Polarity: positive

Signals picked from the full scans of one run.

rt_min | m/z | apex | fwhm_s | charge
0.16 | 158.963 | 1.0e2 | 34 | -
0.59 | 128.954 | 4.6e1 | 11 | -
0.60 | 113.966 | 5.0e1 | 18 | -
0.61 | 130.968 | 5.8e1 | 8 | -
0.68 | 146.167 | 7.7e1 | 4 | -
0.71 | 110.001 | 8.0e2 | 3 | -
0.71 | 111.009 | 3.1e2 | 4 | -
0.71 | 640.882 | 3.0e2 | 4 | -
0.71 | 200.974 | 2.8e2 | 4 | -
0.71 | 638.882 | 2.5e2 | 4 | -
0.71 | 639.880 | 2.3e2 | 4 | -
0.71 | 224.992 | 1.9e2 | 4 | -
0.71 | 382.928 | 1.9e2 | 4 | -
0.71 | 670.839 | 1.5e2 | 4 | -
0.71 | 268.950 | 1.4e2 | 4 | -
0.71 | 183.965 | 1.1e2 | 4 | -
0.71 | 270.947 | 7.8e1 | 4 | -
0.71 | 673.836 | 7.6e1 | 3 | -
0.71 | 527.884 | 7.2e1 | 4 | -
0.71 | 613.863 | 5.2e1 | 3 | -
0.71 | 441.877 | 4.9e1 | 4 | -
0.71 | 100.027 | 4.8e1 | 4 | -
0.72 | 223.988 | 5.1e2 | 5 | -
0.72 | 112.006 | 3.1e2 | 4 | -
0.72 | 254.942 | 2.7e2 | 4 | -
0.72 | 641.876 | 2.3e2 | 4 | -
0.72 | 413.883 | 1.9e2 | 3 | -
0.72 | 642.876 | 1.7e2 | 3 | 1
0.72 | 128.021 | 1.7e2 | 5 | -
0.72 | 114.990 | 1.3e2 | 4 | -
0.72 | 415.876 | 1.2e2 | 3 | -
0.72 | 414.888 | 1.1e2 | 3 | -
0.72 | 202.973 | 1.1e2 | 3 | -
0.72 | 184.964 | 1.1e2 | 4 | -
0.72 | 444.835 | 1.1e2 | 3 | -
0.72 | 255.943 | 1.0e2 | 3 | -
0.72 | 410.925 | 9.7e1 | 4 | -
0.72 | 214.917 | 9.5e1 | 3 | -
0.72 | 269.950 | 7.2e1 | 4 | -
0.72 | 411.927 | 6.9e1 | 4 | -
0.72 | 452.899 | 4.9e1 | 3 | -
0.73 | 182.963 | 3.2e2 | 4 | -
0.73 | 140.963 | 2.7e2 | 4 | -
0.73 | 213.917 | 1.8e2 | 4 | -
0.73 | 151.037 | 1.5e2 | 4 | -
0.73 | 384.931 | 1.4e2 | 4 | -
0.73 | 299.903 | 1.1e2 | 4 | -
0.73 | 700.810 | 4.8e1 | 3 | -
0.74 | 201.975 | 1.0e2 | 4 | -
0.74 | 112.969 | 8.9e1 | 5 | -
0.74 | 256.944 | 5.6e1 | 4 | -
0.76 | 320.867 | 7.1e2 | 2 | 1
0.77 | 596.738 | 6.4e1 | 3 | -
0.78 | 274.875 | 6.3e2 | 3 | -
0.78 | 276.874 | 1.7e2 | 3 | -
0.78 | 426.820 | 1.6e2 | 3 | -
0.78 | 428.817 | 5.1e1 | 3 | -
0.79 | 526.759 | 4.6e2 | 3 | -
0.79 | 190.912 | 2.2e2 | 3 | -
0.79 | 444.798 | 1.5e2 | 3 | -
0.79 | 784.599 | 1.3e2 | 2 | -
0.79 | 770.622 | 8.2e1 | 4 | -
0.79 | 290.846 | 2.6e3 | 3 | -
0.79 | 206.882 | 1.6e3 | 3 | -
0.79 | 122.923 | 9.5e2 | 4 | -
0.79 | 292.848 | 8.6e2 | 3 | -
0.79 | 542.731 | 5.8e2 | 4 | -
0.79 | 208.886 | 4.8e2 | 3 | -
0.79 | 442.798 | 3.7e2 | 3 | -
0.79 | 544.728 | 3.0e2 | 3 | -
0.79 | 460.767 | 2.7e2 | 2 | -
0.79 | 528.753 | 2.2e2 | 3 | -
0.79 | 510.782 | 2.0e2 | 3 | -
0.79 | 124.924 | 2.0e2 | 3 | -
0.79 | 380.770 | 1.9e2 | 2 | -
0.79 | 632.651 | 1.2e2 | 2 | -
0.80 | 876.547 | 5.9e1 | 3 | -
0.83 | 185.033 | 5.0e2 | 2 | -
0.84 | 174.894 | 1.4e2 | 5 | -
0.84 | 430.786 | 5.8e1 | 3 | -
0.84 | 133.062 | 4.6e1 | 3 | -
0.85 | 148.058 | 5.3e2 | 3 | 1
0.85 | 102.055 | 1.2e2 | 3 | -
0.85 | 134.052 | 6.5e1 | 4 | -
0.85 | 120.065 | 5.7e1 | 3 | -
0.86 | 130.048 | 4.1e2 | 4 | 1
0.86 | 147.076 | 3.4e2 | 4 | -
0.86 | 104.071 | 1.7e2 | 2 | -
0.86 | 215.020 | 1.2e2 | 4 | -
0.88 | 219.027 | 1.5e2 | 5 | -
0.89 | 455.117 | 4.5e2 | 3 | 1
0.91 | 293.065 | 5.7e2 | 2 | -
0.92 | 263.016 | 4.8e2 | 10 | 1
0.92 | 116.069 | 4.0e2 | 3 | -
0.92 | 247.043 | 1.4e2 | 9 | -
0.92 | 161.093 | 8.1e1 | 6 | -
0.93 | 543.131 | 7.8e2 | 5 | 1
0.93 | 489.193 | 1.6e2 | 4 | -
0.93 | 666.178 | 8.4e1 | 3 | -
0.93 | 1749.542 | 5.6e1 | 3 | -
0.93 | 448.169 | 5.1e1 | 4 | -
0.93 | 652.224 | 5.1e1 | 4 | -
0.94 | 325.113 | 4.9e2 | 2 | -
0.94 | 276.120 | 4.5e2 | 3 | -
0.94 | 335.063 | 4.3e2 | 2 | -
0.94 | 490.182 | 2.7e2 | 4 | -
0.94 | 127.039 | 2.5e2 | 3 | -
0.94 | 343.124 | 2.5e2 | 2 | -
0.94 | 505.174 | 1.5e2 | 2 | -
0.94 | 123.056 | 1.2e2 | 3 | -
0.94 | 527.153 | 1.1e2 | 3 | -
0.94 | 361.136 | 9.1e1 | 2 | -
0.94 | 867.260 | 8.2e1 | 2 | -
0.94 | 476.168 | 8.1e1 | 4 | -
0.94 | 337.086 | 4.4e1 | 4 | -
0.94 | 1227.378 | 4.2e1 | 3 | -
0.95 | 707.219 | 1.9e2 | 4 | -
0.95 | 1065.317 | 1.6e2 | 4 | -
0.95 | 484.119 | 1.2e2 | 3 | -
0.95 | 476.161 | 9.4e1 | 4 | -
0.95 | 1407.427 | 8.8e1 | 3 | -
0.95 | 163.064 | 8.0e1 | 4 | -
0.95 | 261.040 | 7.9e1 | 2 | -
0.95 | 514.125 | 6.4e1 | 5 | -
0.95 | 541.137 | 5.9e1 | 3 | -
0.95 | 690.186 | 5.7e1 | 2 | -
0.96 | 382.080 | 7.8e2 | 7 | -
0.96 | 365.105 | 7.2e2 | 5 | 1
0.96 | 383.080 | 6.3e2 | 6 | 1
0.96 | 723.195 | 3.5e2 | 3 | 1
0.96 | 738.153 | 1.8e2 | 4 | 1
0.96 | 503.206 | 1.1e2 | 3 | -
0.97 | 859.115 | 9.2e1 | 3 | -
0.98 | 118.086 | 1.8e2 | 4 | -
0.98 | 460.204 | 1.6e2 | 4 | 1
0.98 | 247.047 | 1.1e2 | 10 | -
0.99 | 517.006 | 8.8e1 | 6 | -
1.01 | 277.032 | 8.8e1 | 6 | -
1.01 | 531.067 | 4.9e1 | 6 | -
1.12 | 322.968 | 5.1e1 | 6 | -
1.12 | 321.965 | 5.6e1 | 6 | -
1.13 | 277.972 | 1.1e2 | 8 | -
1.18 | 242.993 | 1.0e2 | 8 | -
1.18 | 276.122 | 6.0e1 | 3 | -
1.18 | 169.014 | 4.6e1 | 10 | -
1.29 | 118.087 | 2.1e2 | 3 | -
1.30 | 308.092 | 4.5e1 | 3 | -
1.31 | 277.033 | 9.0e1 | 4 | -
1.33 | 185.010 | 6.0e1 | 3 | -
1.41 | 133.035 | 7.7e1 | 5 | -
1.43 | 150.059 | 1.6e2 | 6 | -
1.43 | 133.032 | 8.1e1 | 7 | -
1.49 | 449.974 | 8.8e1 | 7 | -
1.49 | 113.024 | 4.5e1 | 8 | -
1.50 | 405.983 | 5.2e1 | 6 | -
1.51 | 169.013 | 1.3e2 | 7 | -
1.51 | 242.991 | 1.3e2 | 8 | -
1.51 | 222.065 | 4.9e1 | 3 | -
1.52 | 394.994 | 5.5e1 | 6 | 1
1.52 | 227.017 | 5.3e1 | 9 | -
1.53 | 129.018 | 1.9e2 | 8 | -
1.53 | 440.990 | 8.6e1 | 5 | -
1.53 | 409.023 | 5.1e1 | 4 | -
1.54 | 438.982 | 2.0e2 | 7 | 1
1.54 | 139.003 | 1.8e2 | 9 | 1
1.54 | 157.014 | 6.4e1 | 9 | -
1.54 | 111.009 | 5.9e1 | 8 | -
1.55 | 437.975 | 2.8e2 | 8 | -
1.55 | 393.984 | 2.6e2 | 7 | -
1.55 | 442.974 | 4.3e1 | 5 | -
1.56 | 230.995 | 5.5e1 | 3 | -
1.57 | 230.989 | 4.8e1 | 7 | -
1.68 | 228.969 | 4.6e1 | 5 | -
1.69 | 337.088 | 1.0e2 | 6 | 2
1.78 | 165.053 | 4.2e2 | 5 | -
1.78 | 123.043 | 3.9e2 | 5 | -
1.78 | 166.061 | 6.9e1 | 5 | -
1.79 | 643.171 | 2.7e2 | 3 | -
1.79 | 330.063 | 1.5e2 | 5 | -
1.79 | 514.129 | 7.9e1 | 4 | -
1.79 | 644.186 | 7.2e1 | 3 | -
1.79 | 323.085 | 6.8e1 | 3 | -
1.79 | 130.051 | 6.6e1 | 5 | -
1.80 | 322.084 | 3.7e2 | 4 | 2
1.81 | 158.964 | 5.6e1 | 17 | -
1.82 | 332.135 | 2.7e2 | 3 | -
1.84 | 113.036 | 1.1e2 | 3 | -
1.87 | 119.051 | 4.3e1 | 4 | -
1.88 | 165.053 | 4.3e2 | 4 | 1
1.88 | 307.079 | 3.4e2 | 3 | 1
1.88 | 613.162 | 3.3e2 | 3 | 1
1.88 | 136.075 | 2.5e2 | 4 | -
1.88 | 307.585 | 1.0e2 | 3 | -
1.88 | 484.119 | 9.9e1 | 5 | -
1.88 | 183.085 | 9.9e1 | 4 | -
1.88 | 147.047 | 8.4e1 | 3 | -
1.88 | 355.078 | 5.8e1 | 3 | -
1.88 | 666.070 | 5.3e1 | 4 | -
1.89 | 408.002 | 1.7e2 | 4 | -
1.89 | 101.024 | 1.7e2 | 4 | 1
1.89 | 346.056 | 1.5e2 | 4 | -
1.89 | 289.975 | 1.1e2 | 3 | -
1.89 | 152.060 | 5.6e1 | 5 | -
1.89 | 189.955 | 5.3e1 | 4 | -
1.92 | 170.046 | 6.2e1 | 3 | -
1.95 | 348.074 | 2.3e2 | 3 | -
1.96 | 133.105 | 4.7e1 | 3 | -
1.98 | 269.108 | 3.1e2 | 3 | -
1.98 | 136.062 | 2.5e2 | 3 | 1
1.99 | 141.958 | 5.0e1 | 3 | -
2.05 | 132.098 | 5.8e2 | 5 | -
2.05 | 284.102 | 1.0e2 | 3 | -
2.05 | 133.108 | 8.6e1 | 3 | -
2.11 | 346.114 | 1.5e2 | 3 | -
2.12 | 141.959 | 5.4e1 | 11 | -
2.19 | 113.966 | 4.9e1 | 25 | -
2.20 | 141.963 | 5.8e1 | 11 | -
2.27 | 160.074 | 3.2e2 | 2 | -
2.27 | 489.249 | 9.1e1 | 2 | 1
2.27 | 161.083 | 4.8e1 | 4 | -
2.30 | 538.122 | 7.0e1 | 4 | -
2.34 | 130.970 | 5.1e1 | 9 | -
2.35 | 128.953 | 4.4e1 | 10 | -
2.39 | 217.153 | 5.3e1 | 2 | -
2.48 | 141.960 | 5.3e1 | 11 | -
2.49 | 128.954 | 5.0e1 | 3 | -
2.55 | 120.076 | 6.6e2 | 2 | -
2.55 | 167.091 | 2.2e2 | 2 | -
2.55 | 121.084 | 1.2e2 | 3 | -
2.55 | 131.050 | 7.5e1 | 3 | 1
2.55 | 452.170 | 5.3e1 | 4 | -
2.59 | 137.062 | 4.5e1 | 3 | -
2.61 | 434.157 | 6.1e1 | 3 | -
2.62 | 368.105 | 5.2e1 | 4 | -
2.62 | 141.961 | 5.0e1 | 8 | -
2.65 | 370.006 | 5.0e1 | 4 | -
2.66 | 217.106 | 7.4e1 | 4 | -
2.66 | 195.124 | 7.4e1 | 3 | -
2.68 | 281.151 | 9.5e1 | 2 | -
2.68 | 128.954 | 4.6e1 | 10 | -
2.70 | 308.095 | 6.9e1 | 6 | -
2.71 | 220.118 | 3.3e2 | 3 | 1
2.71 | 404.153 | 9.3e1 | 3 | -
2.71 | 422.159 | 6.3e1 | 3 | -
2.73 | 219.137 | 1.7e2 | 3 | -
2.75 | 141.961 | 5.2e1 | 22 | -
2.78 | 219.051 | 1.0e2 | 3 | -
2.78 | 404.150 | 9.9e1 | 4 | -
2.85 | 259.046 | 4.6e1 | 3 | -
2.86 | 113.965 | 5.5e1 | 32 | -
2.93 | 474.174 | 3.6e2 | 3 | -
3.04 | 298.100 | 8.5e1 | 3 | -
3.04 | 239.152 | 6.6e1 | 5 | -
3.09 | 231.174 | 6.5e1 | 3 | -
3.10 | 231.170 | 7.2e1 | 4 | -
3.10 | 229.156 | 6.0e1 | 5 | -
3.15 | 448.194 | 4.8e2 | 3 | 1
3.15 | 128.952 | 5.0e1 | 28 | -
3.19 | 186.957 | 4.2e1 | 4 | -
3.20 | 189.072 | 1.3e2 | 3 | -
3.20 | 146.061 | 4.5e1 | 2 | -
3.20 | 205.097 | 3.7e2 | 3 | 1
3.23 | 483.047 | 4.8e1 | 4 | -
3.26 | 561.242 | 1.7e2 | 4 | -
3.30 | 359.225 | 7.7e1 | 3 | 1
3.34 | 265.161 | 6.8e1 | 3 | -
3.42 | 130.968 | 6.1e1 | 62 | -
3.48 | 130.966 | 5.1e1 | 4 | -
3.48 | 279.139 | 4.6e1 | 3 | -
3.50 | 611.159 | 5.9e1 | 4 | -
3.52 | 186.958 | 4.2e1 | 8 | -
3.53 | 130.970 | 4.9e1 | 2 | -
3.55 | 702.198 | 7.8e1 | 3 | -
3.57 | 438.191 | 2.2e2 | 3 | -
3.59 | 693.074 | 5.3e1 | 5 | -
3.60 | 581.145 | 3.8e3 | 3 | 1
3.60 | 1161.288 | 8.6e1 | 3 | -
3.60 | 607.600 | 4.4e1 | 4 | -
3.61 | 436.174 | 4.3e1 | 10 | -
3.63 | 438.188 | 2.1e2 | 5 | -
3.64 | 177.053 | 1.4e2 | 3 | -
3.64 | 130.967 | 5.5e1 | 45 | -
3.66 | 141.959 | 5.6e1 | 19 | -
3.70 | 113.965 | 6.3e1 | 55 | -
3.71 | 401.165 | 5.9e1 | 3 | -
3.74 | 128.953 | 4.4e1 | 11 | -
3.76 | 186.961 | 4.7e1 | 8 | -
3.77 | 408.178 | 1.9e2 | 3 | -
3.78 | 265.155 | 7.1e1 | 3 | -
3.79 | 1214.190 | 1.3e2 | 3 | -
3.79 | 634.058 | 8.2e1 | 6 | -
3.79 | 603.128 | 6.0e1 | 4 | -
3.80 | 582.152 | 2.9e3 | 3 | 1
3.80 | 580.143 | 1.6e2 | 4 | -
3.80 | 613.140 | 1.5e2 | 4 | -
3.80 | 579.132 | 1.2e2 | 3 | -
3.80 | 1162.295 | 1.1e2 | 3 | -
3.80 | 607.600 | 8.4e1 | 3 | 2
3.80 | 597.148 | 6.7e1 | 3 | -
3.80 | 338.547 | 4.2e1 | 7 | -
3.81 | 681.083 | 5.1e1 | 5 | -
3.85 | 408.182 | 2.1e2 | 3 | 1
3.86 | 406.167 | 7.1e1 | 5 | -
3.86 | 635.059 | 4.9e1 | 3 | -
3.86 | 581.145 | 3.8e3 | 4 | -
3.87 | 245.185 | 1.1e2 | 3 | -
3.88 | 566.156 | 1.1e3 | 3 | 1
3.89 | 547.150 | 7.4e1 | 3 | -
3.92 | 612.163 | 2.1e3 | 3 | 1
3.92 | 449.107 | 1.4e2 | 4 | -
3.92 | 1274.227 | 9.8e1 | 2 | -
3.93 | 664.069 | 1.8e2 | 5 | -
3.93 | 643.142 | 9.9e1 | 4 | -
3.93 | 515.133 | 9.2e1 | 4 | -
3.93 | 609.144 | 6.2e1 | 3 | -
3.93 | 666.081 | 4.6e1 | 4 | -
3.97 | 727.209 | 1.1e2 | 3 | -
3.97 | 128.955 | 4.6e1 | 13 | -
3.99 | 595.170 | 1.2e2 | 3 | -
4.00 | 595.159 | 1.2e2 | 3 | -
4.01 | 337.058 | 7.2e1 | 6 | -
4.02 | 209.152 | 7.2e1 | 2 | -
4.03 | 652.809 | 7.3e1 | 3 | 2
4.04 | 665.078 | 4.3e1 | 4 | -
4.05 | 618.059 | 9.0e1 | 4 | -
4.05 | 592.110 | 7.9e1 | 2 | -
4.05 | 664.065 | 7.7e1 | 5 | -
4.05 | 619.069 | 7.4e1 | 3 | -
4.06 | 566.156 | 3.6e3 | 3 | 1
4.06 | 1129.301 | 2.3e2 | 2 | 1
4.06 | 245.187 | 1.3e2 | 3 | -
4.06 | 587.135 | 6.1e1 | 3 | -
4.07 | 547.148 | 2.5e2 | 4 | -
4.08 | 956.140 | 9.8e1 | 3 | 1
4.08 | 727.203 | 6.2e1 | 3 | -
4.08 | 340.071 | 7.7e2 | 4 | -
4.08 | 1295.197 | 5.4e1 | 2 | -
4.09 | 730.044 | 2.2e2 | 4 | -
4.09 | 341.080 | 1.7e2 | 4 | -
4.09 | 434.018 | 1.1e2 | 4 | -
4.09 | 436.012 | 5.1e1 | 3 | -
4.11 | 611.167 | 8.5e1 | 4 | -
4.12 | 449.104 | 1.4e3 | 3 | 1
4.15 | 619.073 | 5.4e1 | 3 | -
4.15 | 587.135 | 5.0e1 | 3 | -
4.16 | 565.147 | 4.4e3 | 4 | 1
4.16 | 547.145 | 1.1e2 | 4 | 1
4.16 | 610.262 | 5.9e1 | 11 | -
4.25 | 236.182 | 3.9e2 | 3 | -
4.26 | 237.188 | 5.1e1 | 4 | -
4.28 | 434.118 | 5.0e1 | 3 | -
4.29 | 596.167 | 2.1e3 | 3 | 1
4.29 | 433.109 | 1.7e2 | 3 | -
4.29 | 648.081 | 1.6e2 | 3 | -
4.29 | 649.080 | 1.5e2 | 3 | 1
4.29 | 651.097 | 5.5e1 | 2 | -
4.29 | 529.046 | 4.5e1 | 3 | -
4.30 | 536.224 | 6.4e1 | 3 | -
4.34 | 480.223 | 3.9e2 | 4 | -
4.39 | 757.196 | 3.1e3 | 3 | 1
4.39 | 536.224 | 5.9e1 | 2 | -
4.39 | 811.115 | 4.9e1 | 3 | -
4.39 | 197.082 | 4.2e1 | 4 | -
4.41 | 840.125 | 5.4e1 | 4 | -
4.41 | 787.208 | 3.8e3 | 3 | 1
4.41 | 626.180 | 2.3e3 | 3 | 1
4.41 | 678.084 | 1.3e2 | 3 | -
4.41 | 463.123 | 1.0e2 | 3 | -
4.41 | 819.199 | 6.4e1 | 3 | -
4.41 | 1302.259 | 5.2e1 | 3 | 1
4.41 | 1465.278 | 4.2e1 | 2 | -
4.42 | 482.237 | 4.0e2 | 4 | 1
4.42 | 679.094 | 1.2e2 | 4 | -
4.42 | 841.121 | 5.6e1 | 3 | -
4.43 | 625.169 | 5.0e3 | 4 | -
4.43 | 647.151 | 4.3e1 | 4 | -
4.45 | 535.144 | 3.3e2 | 3 | -
4.47 | 480.223 | 3.5e2 | 3 | 1
4.47 | 128.952 | 5.3e1 | 9 | -
4.50 | 482.236 | 2.4e2 | 3 | 1
4.52 | 683.143 | 7.8e2 | 3 | 1
4.53 | 596.169 | 6.1e1 | 4 | -
4.53 | 715.145 | 5.3e1 | 3 | -
4.56 | 433.113 | 2.4e2 | 3 | -
4.59 | 787.196 | 6.5e1 | 4 | -
4.63 | 339.071 | 3.3e2 | 3 | -
4.64 | 311.127 | 9.4e1 | 4 | -
4.64 | 323.132 | 8.0e1 | 3 | -
4.64 | 669.162 | 7.6e1 | 3 | -
4.65 | 503.192 | 4.5e2 | 3 | 1
4.65 | 538.230 | 9.5e1 | 3 | -
4.66 | 757.197 | 1.7e2 | 3 | 1
4.66 | 520.194 | 1.0e2 | 3 | 1
4.66 | 593.147 | 9.6e1 | 4 | 1
4.67 | 787.215 | 8.8e1 | 3 | -
4.68 | 147.044 | 7.9e1 | 3 | -
4.71 | 463.126 | 2.1e2 | 3 | 1
4.74 | 449.108 | 2.6e2 | 3 | -
4.74 | 450.117 | 5.6e1 | 3 | -
4.74 | 339.074 | 1.5e2 | 3 | -
